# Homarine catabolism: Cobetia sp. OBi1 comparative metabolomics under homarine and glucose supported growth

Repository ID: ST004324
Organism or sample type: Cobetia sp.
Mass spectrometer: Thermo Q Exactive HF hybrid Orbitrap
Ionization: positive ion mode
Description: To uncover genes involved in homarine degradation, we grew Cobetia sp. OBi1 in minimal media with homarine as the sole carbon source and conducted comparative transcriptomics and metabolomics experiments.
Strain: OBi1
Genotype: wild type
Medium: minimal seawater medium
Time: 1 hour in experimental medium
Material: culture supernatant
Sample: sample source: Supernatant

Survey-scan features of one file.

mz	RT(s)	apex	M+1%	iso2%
120.081	287	5.2e4	-	-
227.212	287	2.9e4	-	-
213.160	287	2.5e4	-	-
216.124	287	2.4e4	-	-
128.107	287	2.3e4	-	-
404.078	287	2.1e4	-	-
79.042	287	1.9e4	-	-
105.045	288	6.7e4	-	-
97.042	288	3.3e4	-	-
343.174	288	2.8e4	-	-
68.050	288	2.2e4	-	-
382.176	288	2.1e4	-	-
156.077	288	1.9e4	-	-
182.082	288	1.8e4	-	-
173.130	289	4.2e4	-	-
258.280	289	2.6e4	-	-
286.118	289	2.1e4	-	-
334.311	289	1.7e4	-	-
399.110	290	4.8e4	-	-
681.484	290	1.9e4	-	-
182.191	290	1.8e4	-	-
149.014	290	1.8e4	-	-
94.053	290	1.7e4	-	-
84.082	291	2.6e4	-	-
428.207	291	2.2e4	-	-
136.062	291	1.1e5	-	-
111.067	291	1.0e5	-	-
127.125	291	4.9e4	-	-
241.004	291	3.1e4	-	-
412.236	291	2.2e4	-	-
101.080	291	2.1e4	-	-
186.113	291	2.0e4	-	-
489.087	291	2.0e4	-	-
416.375	291	1.9e4	-	-
256.166	291	1.7e4	-	-
396.395	292	3.9e4	-	-
158.082	292	3.3e4	-	-
298.163	292	2.8e4	-	-
147.081	292	2.1e4	-	-
521.170	292	2.0e4	-	-
121.076	292	1.9e4	-	-
72.045	292	1.7e4	-	-
344.300	293	3.2e4	-	-
170.082	293	3.1e4	-	-
536.166	293	2.9e4	-	-
125.060	293	2.5e4	-	-
148.097	293	2.3e4	-	-
297.042	293	2.1e4	-	-
437.346	293	1.8e4	-	-
141.066	294	4.7e4	-	-
288.944	294	2.4e4	-	-
198.149	294	2.4e4	-	-
109.102	294	2.2e4	-	-
224.100	295	4.0e4	-	-
95.025	296	1.3e5	-	-
342.108	296	4.9e4	-	-
165.103	296	2.2e4	-	-
500.191	296	1.8e4	-	-
153.066	296	1.8e4	-	-
200.969	297	2.3e4	-	-
202.108	297	2.2e4	-	-
225.033	298	1.2e5	-	-
273.127	298	2.8e4	-	-
398.041	298	2.6e4	-	-
134.072	298	2.0e4	-	-
261.121	298	2.0e4	-	-
187.127	298	1.9e4	-	-
71.050	298	1.9e4	-	-
164.971	299	3.4e4	-	-
295.026	299	2.8e4	-	-
236.074	299	1.9e4	-	-
211.170	299	1.9e4	-	-
334.311	299	1.8e4	-	-
87.092	301	1.2e5	-	-
126.103	301	9.0e4	-	-
339.182	301	5.9e4	-	-
175.098	301	2.5e4	-	-
330.264	301	2.1e4	-	-
213.094	301	1.7e4	-	-
60.058	302	6.2e4	-	-
139.018	302	3.2e4	-	-
182.118	302	2.0e4	-	-
82.066	302	1.6e4	-	-
194.998	302	7.3e4	-	-
464.375	302	6.7e4	-	-
146.118	302	3.4e4	-	-
177.114	302	3.0e4	-	-
203.102	302	2.3e4	-	-
216.096	302	2.2e4	-	-
158.097	303	4.3e4	-	-
166.050	303	2.6e4	-	-
220.170	303	2.4e4	-	-
114.067	304	6.8e4	-	-
449.338	304	6.6e4	-	-
323.057	304	5.9e4	-	-
158.118	304	4.8e4	-	-
101.108	304	4.3e4	-	-
359.205	304	3.1e4	-	-
279.020	304	2.9e4	-	-
431.385	304	2.8e4	-	-
109.077	305	1.2e5	-	-
73.077	305	1.0e5	-	-
288.290	305	6.2e4	-	-
340.084	305	4.8e4	-	-
169.002	306	4.5e4	-	-
67.042	307	4.5e4	-	-
144.066	308	1.3e5	-	-
114.055	308	1.3e5	-	-
141.984	308	5.4e4	-	-
178.987	309	1.4e5	-	-
209.013	309	1.2e5	-	-
105.045	309	9.5e4	-	-
358.202	310	1.1e5	-	-
450.195	310	8.3e4	-	-
60.058	311	7.5e4	-	-
499.188	312	1.1e5	-	-
139.988	313	1.5e5	-	-
119.069	345	1.4e5	-	-
195.028	353	1.3e5	-	-
93.041	355	1.1e5	-	-
492.325	355	1.2e5	-	-
358.202	355	1.0e5	-	-
60.058	357	6.5e4	-	-
343.296	358	1.3e5	-	-
376.141	358	8.4e4	-	-
116.108	359	1.3e5	-	-
137.937	359	8.5e4	-	-
392.288	359	7.1e4	-	-
200.969	359	6.5e4	-	-
165.114	360	1.2e5	-	-
353.937	360	7.9e4	-	-
109.077	361	9.8e4	-	-
91.055	361	7.3e4	-	-
216.114	361	6.1e4	-	-
405.054	361	5.3e4	-	-
436.343	361	5.0e4	-	-
112.096	361	4.1e4	-	-
383.115	362	5.9e4	-	-
268.155	362	5.7e4	-	-
285.201	362	5.5e4	-	-
95.019	362	5.4e4	-	-
212.024	362	3.2e4	-	-
420.215	363	2.3e4	-	-
105.045	365	6.6e4	-	-
148.112	365	3.4e4	-	-
272.259	365	1.8e4	-	-
297.050	366	1.4e5	-	-
60.058	366	6.0e4	-	-
186.186	366	2.9e4	-	-
203.102	366	2.6e4	-	-
241.111	367	5.7e4	-	-
375.157	367	4.4e4	-	-
212.213	367	3.2e4	-	-
275.278	368	2.7e4	-	-
180.102	368	2.5e4	-	-
213.094	368	2.0e4	-	-
164.082	368	1.7e4	-	-
312.229	368	4.1e4	-	-
230.141	368	3.9e4	-	-
142.087	368	3.8e4	-	-
398.995	368	3.0e4	-	-
197.067	368	2.9e4	-	-
371.093	368	2.7e4	-	-
126.092	368	2.0e4	-	-
182.191	368	1.8e4	-	-
120.056	369	5.3e4	-	-
85.052	369	4.2e4	-	-
300.202	369	1.8e4	-	-
67.030	369	1.7e4	-	-
98.072	370	1.3e5	-	-
80.050	370	1.0e5	-	-
179.064	370	2.3e4	-	-
97.051	370	2.2e4	-	-
113.079	370	1.7e4	-	-
85.077	371	1.3e5	-	-
60.058	371	6.9e4	-	-
140.062	371	5.9e4	-	-
132.066	371	2.7e4	-	-
162.103	371	2.5e4	-	-
85.040	371	2.3e4	-	-
431.385	371	2.2e4	-	-
536.166	371	2.2e4	-	-
121.040	371	2.0e4	-	-
327.206	371	1.9e4	-	-
72.045	371	1.6e4	-	-
338.057	372	8.6e4	-	-
96.056	372	7.8e4	-	-
369.135	372	7.4e4	-	-
184.170	372	4.8e4	-	-
137.071	372	4.1e4	-	-
247.167	372	3.0e4	-	-
70.041	372	2.9e4	-	-
230.093	372	2.9e4	-	-
318.301	372	2.7e4	-	-
134.097	372	2.6e4	-	-
164.067	372	2.4e4	-	-
334.311	372	2.3e4	-	-
113.046	372	2.3e4	-	-
144.081	372	2.0e4	-	-
167.082	372	1.7e4	-	-
